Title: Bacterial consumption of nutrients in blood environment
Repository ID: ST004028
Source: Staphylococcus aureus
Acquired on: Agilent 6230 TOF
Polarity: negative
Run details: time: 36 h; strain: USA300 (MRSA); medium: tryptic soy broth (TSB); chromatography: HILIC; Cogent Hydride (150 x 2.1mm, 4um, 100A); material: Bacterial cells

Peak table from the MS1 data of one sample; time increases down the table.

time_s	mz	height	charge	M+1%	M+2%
705	774.368	6.6e3	-	-	-
705	303.164	6.3e3	-	-	-
705	463.232	6.1e3	-	-	-
706	654.364	4.5e4	1	42	16
706	531.260	4.1e4	1	34	-
706	529.211	1.3e4	-	-	-
706	832.412	8.1e3	-	-	-
706	638.162	7.1e3	-	-	-
706	386.161	5.8e3	-	-	-
706	634.319	5.7e3	-	-	-
707	112.039	3.0e4	-	-	-
707	383.168	1.8e4	1	25	32
707	464.209	8.7e3	-	-	-
707	248.040	8.0e3	-	-	-
707	431.178	7.7e3	-	-	-
707	465.218	6.9e3	-	-	-
707	225.094	6.7e3	-	-	-
708	606.283	1.5e4	1	47	-
708	399.166	1.1e4	-	-	-
708	542.219	9.6e3	-	-	-
708	426.194	9.0e3	-	-	-
708	111.865	8.7e3	-	-	-
708	499.173	6.4e3	-	-	-
708	801.366	6.3e3	-	-	-
709	202.118	4.7e4	1	14	-
709	370.147	2.6e4	1	31	-
709	424.197	2.4e4	-	-	-
709	240.092	2.3e4	-	-	-
709	378.187	1.5e4	1	39	-
709	440.213	1.3e4	-	-	-
709	753.367	1.1e4	1	54	-
709	413.177	7.6e3	-	-	-
709	338.094	7.2e3	-	-	-
709	589.311	6.1e3	-	-	-
709	137.968	6.1e3	-	-	-
709	341.139	5.9e3	-	-	-
709	727.309	5.9e3	-	-	-
710	316.112	2.1e4	-	-	-
710	286.949	1.8e4	-	-	-
710	210.966	1.7e4	-	-	-
